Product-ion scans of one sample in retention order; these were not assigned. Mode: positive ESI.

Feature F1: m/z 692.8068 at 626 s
117.097  82; 175.138  71
380.249  65; 389.253  77
417.267  73; 447.295  103
475.309  63; 504.332  70
505.337  84; 563.376  73
621.417  77; 679.463  93
689.216  67; 692.806  1000

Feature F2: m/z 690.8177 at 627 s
117.097  464; 175.138  416
389.253  398; 405.248  278
447.295  430; 475.309  323
505.334  391; 563.378  382
621.420  314; 679.459  412
688.466  764; 688.716  1000
688.966  863; 689.218  530

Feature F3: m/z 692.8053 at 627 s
117.097  83; 389.253  74
409.269  61; 417.267  62
446.288  77; 447.295  107
475.311  68; 504.330  73
505.334  99; 563.375  88
621.417  80; 679.459  93
689.219  74; 692.805  1000

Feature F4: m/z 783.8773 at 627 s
117.097  112; 409.271  142
438.290  163; 447.296  124
467.312  162; 496.330  165
505.335  97; 525.353  153
554.374  93; 563.378  93
621.419  111; 679.461  109
737.503  117; 783.876  1000

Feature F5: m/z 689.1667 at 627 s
117.097  910; 175.138  730
389.253  658; 405.248  609
409.270  671; 438.291  742
446.287  729; 447.296  997
475.307  672; 505.335  1000
563.377  758; 621.419  967
679.461  887; 687.462  800

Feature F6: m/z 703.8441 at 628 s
117.097  772; 175.138  522
389.251  473; 439.283  523
447.294  604; 505.337  556
563.377  475; 621.420  650
677.796  522; 678.132  588
679.462  582; 701.470  1000
701.802  892; 702.138  829

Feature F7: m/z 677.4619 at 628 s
117.097  73; 175.139  56
389.253  61; 395.256  57
419.266  53; 424.275  58
438.290  53; 447.294  79
505.336  65; 563.377  54
621.421  64; 651.429  53
675.200  53; 677.461  1000

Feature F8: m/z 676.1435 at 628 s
117.096  876; 175.138  701
389.253  734; 419.264  749
424.275  544; 438.288  558
447.296  1000; 477.307  670
482.315  609; 505.336  670
563.375  756; 621.419  716
651.432  724; 673.123  712

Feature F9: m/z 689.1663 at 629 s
117.097  913; 175.138  667
389.253  705; 409.269  666
446.287  623; 447.294  1000
475.309  576; 505.335  922
563.377  721; 621.421  815
679.461  639; 686.791  622
687.126  655; 687.464  645

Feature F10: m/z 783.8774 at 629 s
117.097  114; 175.138  101
409.270  119; 438.291  153
447.293  132; 467.310  166
496.331  141; 505.335  108
525.352  134; 554.374  99
621.422  102; 679.460  115
737.504  128; 783.875  1000

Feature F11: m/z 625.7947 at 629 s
117.097  434; 313.202  286
371.242  332; 380.248  552
389.254  831; 409.270  481
438.291  550; 447.295  1000
467.313  506; 467.813  283
496.334  420; 505.336  811
563.377  763; 621.419  793

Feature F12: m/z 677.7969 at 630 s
117.098  59; 389.255  58
409.270  42; 419.265  51
438.292  52; 447.296  63
453.297  60; 477.304  42
482.317  42; 505.336  52
563.378  49; 621.422  54
651.432  41; 677.797  1000

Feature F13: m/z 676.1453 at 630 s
117.097  882; 175.139  526
389.255  848; 409.270  456
419.266  523; 438.290  530
447.296  1000; 453.297  546
477.305  603; 505.338  724
511.339  473; 563.378  586
621.423  750; 651.430  485

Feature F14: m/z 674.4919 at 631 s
117.097  1000; 175.139  733
389.254  664; 409.271  587
419.266  624; 424.277  695
447.296  988; 453.297  625
467.313  748; 477.307  632
505.337  825; 563.377  587
621.422  739; 651.434  667

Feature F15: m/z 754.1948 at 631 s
117.097  1000; 157.129  537
175.139  654; 233.180  517
425.263  356; 447.297  428
505.336  484; 621.420  376
679.463  359; 711.453  365
737.508  475; 750.504  550
750.838  678; 751.172  704

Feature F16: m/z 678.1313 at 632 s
117.097  63; 389.254  70
409.271  61; 424.277  73
438.291  69; 447.296  88
453.297  62; 482.318  63
505.337  73; 563.379  62
593.388  53; 621.418  74
651.429  53; 678.130  1000

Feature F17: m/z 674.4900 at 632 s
117.097  860; 175.138  691
389.254  768; 419.264  615
424.276  679; 438.290  625
447.294  1000; 453.295  833
477.306  525; 482.316  688
505.337  692; 563.377  783
621.418  676; 651.431  625

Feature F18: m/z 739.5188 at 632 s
99.087  260; 117.097  441
157.129  262; 175.138  371
233.178  305; 447.295  260
621.420  246; 679.459  254
735.826  241; 736.162  472
736.249  357; 736.496  1000
736.834  267; 737.502  282

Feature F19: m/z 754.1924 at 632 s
99.086  601; 117.097  993
157.128  563; 175.138  1000
233.178  502; 447.296  661
483.306  502; 505.336  594
621.417  624; 679.461  475
737.502  753; 750.505  474
750.838  645; 751.174  562

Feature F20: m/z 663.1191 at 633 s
117.097  72; 389.253  54
402.261  48; 433.278  58
447.294  71; 460.305  50
467.311  42; 489.324  53
491.321  48; 505.334  46
518.341  43; 563.378  56
621.420  66; 663.118  1000

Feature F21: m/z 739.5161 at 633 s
99.087  332; 117.097  748
157.129  320; 175.138  551
432.273  336; 447.294  469
563.376  354; 621.421  416
679.461  339; 736.160  642
736.249  521; 736.498  1000
736.830  391; 737.500  550

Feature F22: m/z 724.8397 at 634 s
115.082  332; 117.097  556
157.127  342; 175.138  438
233.179  301; 389.250  262
447.291  307; 563.378  259
679.458  285; 681.442  256
721.485  1000; 721.820  990
722.155  647; 722.486  384

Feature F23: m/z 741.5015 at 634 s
117.097  78; 175.137  48
389.253  61; 403.251  48
409.267  52; 438.291  52
447.292  71; 461.292  56
490.313  76; 505.334  62
563.375  51; 679.459  52
737.498  60; 741.503  1000

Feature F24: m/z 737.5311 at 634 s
117.097  620; 175.137  547
389.252  391; 432.273  379
447.294  470; 461.293  370
490.312  421; 505.335  426
563.378  426; 621.418  377
679.460  394; 735.491  840
735.824  1000; 735.999  500

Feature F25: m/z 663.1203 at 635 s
117.097  52; 375.237  45
389.253  54; 402.263  48
409.271  47; 431.283  50
433.278  65; 438.289  43
447.294  64; 460.301  43
505.337  49; 563.377  45
621.420  56; 663.120  1000

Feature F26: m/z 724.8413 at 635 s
117.097  913; 157.127  534
175.138  887; 389.253  511
447.294  585; 468.304  557
505.335  551; 563.377  571
621.417  547; 679.461  500
721.486  1000; 721.822  807
722.159  517; 722.483  442

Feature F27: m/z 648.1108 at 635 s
117.097  75; 175.138  48
313.204  44; 380.248  77
389.253  89; 409.267  76
438.292  76; 447.294  140
467.312  65; 496.331  68
505.335  126; 563.378  109
621.418  106; 648.110  1000

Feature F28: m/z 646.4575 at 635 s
117.098  499; 175.138  522
389.253  756; 409.268  614
438.292  577; 447.295  979
467.312  441; 496.331  447
505.337  749; 563.376  636
621.419  787; 643.439  1000
643.770  858; 644.104  711

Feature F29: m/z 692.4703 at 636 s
117.097  87; 175.138  92
389.256  93; 447.295  100
621.419  83; 679.462  87
688.719  117; 688.966  267
689.218  206; 689.458  313
689.705  239; 689.957  266
690.210  152; 692.470  1000

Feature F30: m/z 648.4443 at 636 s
117.097  50; 371.244  42
380.249  52; 389.253  97
409.270  74; 438.291  83
447.294  120; 467.311  82
496.332  61; 505.336  93
525.352  51; 563.377  88
621.420  101; 648.444  1000

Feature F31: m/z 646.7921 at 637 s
117.097  462; 175.138  489
380.247  363; 389.252  665
409.271  564; 438.291  597
447.294  1000; 467.309  414
496.332  333; 505.336  786
563.377  808; 621.420  748
622.426  297; 643.774  457

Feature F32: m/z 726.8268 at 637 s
117.097  91; 389.251  70
438.288  61; 439.280  71
447.293  93; 468.301  75
497.323  67; 526.346  70
563.376  62; 621.418  68
679.461  65; 724.986  65
725.241  89; 726.827  1000

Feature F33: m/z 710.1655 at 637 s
117.097  734; 157.127  444
175.138  660; 233.178  419
389.252  460; 447.295  639
463.292  446; 505.336  483
563.378  489; 621.420  486
695.454  430; 706.813  656
707.145  1000; 707.478  543

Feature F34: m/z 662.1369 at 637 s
117.097  716; 389.253  703
402.260  538; 409.270  588
431.281  654; 433.279  793
447.295  1000; 460.303  611
491.321  717; 505.335  799
549.361  534; 563.376  606
607.405  697; 621.416  791

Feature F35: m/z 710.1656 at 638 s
117.097  1000; 175.138  744
389.254  509; 405.248  497
446.287  534; 447.296  687
475.309  557; 505.335  562
563.376  540; 621.419  579
679.460  643; 695.456  507
707.148  608; 707.479  579

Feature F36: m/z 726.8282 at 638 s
117.097  86; 175.138  55
389.253  63; 409.270  64
410.259  80; 447.294  89
468.301  75; 497.321  79
505.333  61; 563.377  66
621.419  74; 679.458  74
725.242  85; 726.827  1000

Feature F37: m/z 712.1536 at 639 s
117.097  69; 389.254  65
409.270  63; 417.265  63
438.291  63; 446.288  72
447.293  97; 475.308  73
504.330  61; 505.337  69
533.349  64; 621.417  60
679.459  61; 712.152  1000

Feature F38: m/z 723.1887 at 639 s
117.097  1000; 175.138  777
389.249  566; 439.281  645
447.295  832; 468.304  719
497.322  554; 505.335  686
563.376  586; 621.419  644
679.461  673; 720.818  794
721.150  990; 721.485  917

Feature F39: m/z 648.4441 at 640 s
117.097  50; 380.249  50
389.254  90; 409.270  74
438.290  73; 438.791  39
447.295  105; 467.312  63
467.815  40; 496.332  50
505.337  81; 563.378  75
621.419  95; 648.445  1000

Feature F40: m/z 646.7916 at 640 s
117.097  585; 175.138  338
380.249  345; 389.254  740
409.270  583; 438.291  574
438.792  311; 447.295  1000
467.312  454; 496.331  413
505.336  904; 563.377  709
621.420  851; 622.421  339

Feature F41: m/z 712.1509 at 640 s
117.097  71; 389.254  60
409.270  68; 417.268  60
438.289  66; 446.289  76
447.295  84; 475.307  69
504.331  65; 505.337  74
563.378  68; 621.419  78
679.460  76; 712.153  1000

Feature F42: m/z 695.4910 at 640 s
117.097  676; 175.138  511
233.178  472; 389.253  528
419.265  433; 424.276  442
438.287  433; 447.294  601
505.336  491; 621.419  573
651.430  472; 679.462  497
692.473  1000; 692.809  506

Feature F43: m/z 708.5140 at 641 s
117.097  995; 175.139  863
389.253  830; 438.292  704
446.289  751; 447.295  1000
467.312  744; 475.308  702
505.335  943; 563.376  826
621.419  781; 679.462  712
706.472  715; 706.808  721

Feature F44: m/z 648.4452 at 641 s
117.097  47; 380.249  45
389.254  78; 409.270  72
438.291  67; 438.794  36
447.295  108; 467.313  64
496.331  43; 505.338  88
525.353  40; 563.378  81
621.420  84; 648.445  1000

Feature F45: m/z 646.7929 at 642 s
117.097  470; 175.138  411
313.202  342; 380.251  446
389.253  794; 409.271  597
438.291  684; 447.295  1000
467.312  514; 496.334  421
505.337  914; 563.378  809
621.419  877; 622.422  334

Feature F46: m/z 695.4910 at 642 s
117.097  833; 175.138  960
389.255  833; 424.277  730
447.295  1000; 453.297  635
477.306  675; 505.337  780
563.378  792; 593.391  639
621.417  782; 651.434  702
679.459  789; 692.474  625

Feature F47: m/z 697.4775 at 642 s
117.097  79; 389.253  67
395.255  73; 409.270  72
419.264  70; 424.275  85
438.291  66; 447.295  103
453.297  89; 482.318  71
505.336  66; 621.422  68
679.463  84; 697.478  1000

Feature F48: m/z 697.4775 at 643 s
380.251  61; 389.254  67
395.256  68; 419.264  59
424.275  70; 447.296  85
453.295  82; 467.314  57
482.318  70; 505.335  67
511.339  57; 563.379  59
679.464  71; 697.478  1000

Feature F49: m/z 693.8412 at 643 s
117.097  968; 389.254  854
395.254  728; 409.271  759
424.277  786; 447.298  1000
453.298  776; 467.312  772
482.319  835; 505.338  875
563.377  902; 621.421  899
651.432  727; 679.461  794

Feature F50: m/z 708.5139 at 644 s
117.097  884; 175.137  678
389.254  773; 417.267  602
438.294  601; 446.289  748
447.295  854; 475.310  657
505.336  858; 621.421  728
679.462  920; 706.139  649
706.475  1000; 706.810  631

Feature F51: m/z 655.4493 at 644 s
117.098  514; 137.113  258
175.139  454; 233.179  254
389.257  277; 433.280  313
447.289  285; 563.375  346
651.694  278; 651.949  1000
652.199  545; 652.446  452
652.936  272; 655.444  971

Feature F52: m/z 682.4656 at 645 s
117.097  77; 389.253  61
409.269  60; 431.283  56
433.280  56; 447.293  90
491.322  59; 505.334  62
621.418  58; 665.443  56
679.460  92; 680.465  74
680.717  56; 682.467  1000

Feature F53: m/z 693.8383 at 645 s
117.097  837; 175.138  758
389.253  902; 395.252  759
419.264  791; 424.275  740
438.290  680; 447.294  1000
453.295  689; 505.335  866
563.377  735; 621.422  728
651.430  853; 679.458  888

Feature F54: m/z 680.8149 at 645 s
117.098  269; 175.137  277
389.251  276; 447.295  314
505.337  282; 621.415  260
677.458  792; 677.706  1000
677.795  350; 677.960  728
678.211  583; 678.458  592
678.700  313; 678.951  292

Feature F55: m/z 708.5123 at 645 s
117.097  856; 175.137  695
389.254  591; 409.270  599
438.290  581; 447.292  913
475.307  699; 563.375  627
621.419  756; 679.462  660
682.468  923; 682.802  1000
706.134  736; 706.476  940

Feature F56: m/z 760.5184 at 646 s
99.087  42; 117.097  47
175.138  57; 233.179  33
447.294  37; 461.296  38
490.315  46; 505.336  45
519.334  36; 563.374  34
621.418  41; 679.458  43
737.500  39; 760.516  1000

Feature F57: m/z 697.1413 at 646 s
117.097  42; 389.254  47
409.270  47; 419.262  45
424.275  47; 438.289  53
447.294  55; 453.295  46
482.317  43; 505.333  51
621.418  48; 651.428  40
679.459  52; 697.142  1000

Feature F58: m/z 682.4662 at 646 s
389.253  55; 402.259  45
409.269  47; 431.280  50
433.279  49; 438.288  49
447.293  61; 460.303  47
505.334  47; 563.377  55
621.419  49; 665.448  46
679.460  74; 682.466  1000

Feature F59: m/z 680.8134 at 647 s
117.097  404; 175.138  428
431.281  389; 447.295  527
460.304  353; 491.319  351
505.338  377; 621.418  378
665.445  352; 677.457  624
677.709  1000; 677.960  766
678.211  453; 678.453  407

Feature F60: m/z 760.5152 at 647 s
117.097  78; 151.090  44
175.138  50; 389.253  53
409.269  41; 432.272  52
447.294  49; 461.293  45
505.335  42; 519.330  45
621.419  45; 679.459  46
737.498  47; 760.516  1000

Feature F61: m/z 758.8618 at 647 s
99.087  399; 117.097  1000
157.127  406; 175.139  741
233.178  484; 447.293  389
461.292  386; 505.334  482
621.419  479; 679.460  483
737.497  402; 755.172  522
755.506  576; 755.842  441

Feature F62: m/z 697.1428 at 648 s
117.097  49; 389.253  55
395.255  41; 409.270  46
424.274  47; 438.290  38
447.298  55; 453.296  41
482.320  53; 505.337  47
563.378  46; 621.420  40
679.463  52; 697.144  1000

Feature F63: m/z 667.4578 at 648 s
117.097  72; 380.249  74
389.253  100; 409.271  103
438.291  90; 447.295  131
467.314  111; 496.332  77
505.337  115; 554.374  58
563.380  96; 621.419  104
648.111  59; 667.458  1000

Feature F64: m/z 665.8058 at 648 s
117.097  548; 380.248  505
389.254  765; 409.270  613
438.291  729; 438.792  452
447.296  941; 467.313  602
505.337  879; 563.380  690
621.421  768; 662.788  904
663.122  1000; 663.454  744

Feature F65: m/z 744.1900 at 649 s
99.088  506; 115.082  480
117.097  1000; 157.129  427
175.139  740; 447.296  627
468.305  511; 505.341  546
563.381  432; 621.418  495
679.461  487; 737.505  624
740.833  558; 741.168  688

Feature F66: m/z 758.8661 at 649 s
117.097  1000; 157.127  457
175.138  817; 233.180  463
409.272  455; 432.275  520
461.292  485; 467.312  460
505.335  481; 621.418  537
679.458  652; 737.501  627
755.176  550; 755.509  474

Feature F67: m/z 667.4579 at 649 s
117.097  67; 175.139  59
380.250  68; 389.254  87
409.271  96; 438.291  92
447.295  126; 467.311  90
467.814  54; 496.333  82
505.338  98; 563.378  92
621.421  105; 667.458  1000

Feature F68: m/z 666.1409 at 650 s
117.097  558; 175.138  428
380.249  479; 389.253  771
409.270  577; 438.291  643
447.295  1000; 467.311  592
496.334  485; 505.337  852
525.353  417; 563.378  755
621.420  793; 663.120  423

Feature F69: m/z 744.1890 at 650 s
117.097  1000; 157.129  535
175.139  786; 233.179  500
438.287  496; 447.295  684
505.333  569; 563.377  607
621.419  503; 679.461  529
737.508  581; 739.486  519
740.491  576; 741.167  611

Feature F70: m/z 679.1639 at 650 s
117.097  611; 389.254  577
402.260  522; 431.283  567
433.280  606; 438.292  539
447.295  734; 460.303  558
467.310  591; 496.332  555
505.339  637; 621.419  566
665.446  644; 677.458  1000

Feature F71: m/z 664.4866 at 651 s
117.098  557; 175.138  480
380.250  604; 389.254  776
409.271  790; 438.291  847
438.793  379; 447.295  1000
467.313  647; 496.333  624
505.338  800; 525.354  470
563.379  720; 621.420  876

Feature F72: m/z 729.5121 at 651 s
117.097  978; 175.138  772
233.179  580; 389.254  630
405.247  581; 447.294  827
505.335  746; 563.379  570
621.416  781; 679.459  757
695.457  666; 726.156  826
726.490  1000; 726.826  701

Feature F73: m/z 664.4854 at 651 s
117.097  462; 175.138  460
380.249  547; 389.253  765
409.270  740; 438.290  758
447.294  1000; 467.311  739
467.813  353; 496.332  495
505.336  899; 525.354  457
563.377  694; 621.416  815

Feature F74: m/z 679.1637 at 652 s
117.097  794; 389.253  594
409.270  660; 431.282  712
433.278  707; 438.290  612
447.294  895; 467.313  600
489.323  628; 505.334  835
563.379  572; 621.417  655
665.445  752; 677.457  1000

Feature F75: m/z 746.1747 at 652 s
117.097  80; 175.137  54
389.253  61; 409.270  87
410.259  60; 439.281  68
447.295  64; 467.308  60
468.299  64; 505.331  65
621.418  55; 679.461  57
737.502  58; 746.175  1000

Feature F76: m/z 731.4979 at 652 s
117.097  72; 409.270  63
417.266  76; 438.291  64
446.286  72; 447.295  88
467.311  54; 475.307  62
504.329  66; 505.337  74
563.377  69; 621.419  68
679.458  73; 731.500  1000

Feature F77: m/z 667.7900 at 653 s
117.097  49; 380.249  50
389.253  68; 409.269  72
438.290  85; 447.293  101
467.309  67; 467.813  41
496.331  61; 505.335  78
525.351  43; 563.377  78
621.418  90; 667.790  1000

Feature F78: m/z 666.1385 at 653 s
117.097  517; 175.137  478
380.249  468; 389.253  814
409.268  642; 438.289  647
438.793  382; 447.294  1000
467.310  610; 496.330  509
505.335  874; 525.352  358
563.377  843; 621.418  950

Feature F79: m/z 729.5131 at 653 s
117.097  1000; 157.128  653
175.138  584; 233.179  562
405.248  608; 438.289  583
447.293  839; 467.312  564
475.307  567; 505.335  745
563.377  862; 621.418  674
679.460  737; 695.456  593

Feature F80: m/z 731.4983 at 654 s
117.097  61; 389.253  66
409.270  57; 417.269  70
438.291  59; 446.286  65
447.294  86; 467.309  65
475.306  67; 504.329  67
505.334  75; 621.418  61
679.459  63; 731.498  1000

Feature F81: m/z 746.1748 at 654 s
117.096  82; 175.138  69
409.269  64; 410.261  66
438.290  69; 439.281  65
447.295  71; 467.308  58
468.301  76; 497.324  68
526.343  64; 621.417  59
737.500  74; 746.174  1000

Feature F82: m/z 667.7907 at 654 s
117.097  49; 380.248  53
389.252  77; 409.270  75
438.290  82; 438.791  38
447.295  98; 467.312  79
496.332  63; 505.335  84
525.352  42; 563.376  75
621.419  82; 667.790  1000

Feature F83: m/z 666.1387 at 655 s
117.097  562; 175.138  431
380.248  460; 389.254  742
409.269  649; 438.290  633
447.294  1000; 467.310  603
467.813  342; 496.331  582
505.336  848; 525.354  376
563.376  788; 621.418  896

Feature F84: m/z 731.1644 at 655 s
117.096  50; 175.138  44
389.252  43; 409.269  44
417.264  44; 446.285  53
447.295  54; 475.307  43
505.336  41; 563.376  48
621.420  39; 679.460  53
695.456  40; 731.165  1000

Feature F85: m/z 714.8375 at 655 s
117.097  1000; 175.137  719
389.253  778; 409.269  662
419.264  773; 447.294  987
453.294  779; 467.314  688
482.316  693; 505.333  760
563.375  813; 679.460  825
709.469  865; 711.819  743

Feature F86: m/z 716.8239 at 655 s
117.097  69; 409.270  67
419.264  68; 424.275  86
438.290  72; 447.293  76
453.295  66; 482.315  69
505.336  65; 679.462  68
713.981  80; 714.233  127
714.484  109; 716.824  1000

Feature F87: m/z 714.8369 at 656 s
117.097  1000; 175.139  761
389.253  776; 395.254  741
419.263  885; 438.288  764
447.292  837; 453.294  729
467.309  756; 505.333  757
511.336  722; 563.375  843
621.417  872; 679.460  876

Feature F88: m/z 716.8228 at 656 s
117.097  68; 395.253  64
438.290  73; 447.295  86
453.296  77; 482.315  76
505.334  64; 511.335  65
679.459  69; 709.470  62
713.981  74; 714.232  105
714.484  95; 716.824  1000

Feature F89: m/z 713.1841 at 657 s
117.097  938; 389.253  743
395.254  772; 419.262  861
424.272  1000; 438.289  833
447.295  849; 453.295  881
482.317  803; 505.335  783
563.377  781; 621.417  816
679.456  843; 709.472  876

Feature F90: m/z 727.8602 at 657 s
117.097  563; 175.137  572
417.268  458; 438.290  462
446.288  457; 447.294  466
475.306  507; 504.329  471
505.333  535; 563.376  476
621.419  515; 679.458  566
725.240  667; 725.490  1000

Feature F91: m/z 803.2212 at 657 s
117.097  117; 175.138  96
409.269  136; 438.289  156
447.294  121; 467.311  167
496.331  134; 496.834  93
505.335  95; 525.351  120
554.373  99; 737.500  113
795.542  94; 803.222  1000

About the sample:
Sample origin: Mus musculus
Instrument: impact
Extract: 50% methanol
Method: LC-MS C18 positive ESI, maXis Impact
Time: day 0 post-infection
Health: Chagas disease (infected)
Infection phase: pre
Latitude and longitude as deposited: 32.84 N, 117.26 W
Treatment: Trypanosoma cruzi infection (CL+Luc)
Material: feces
Tags: Chagas, fecal, Trypanosoma cruzi
Accession: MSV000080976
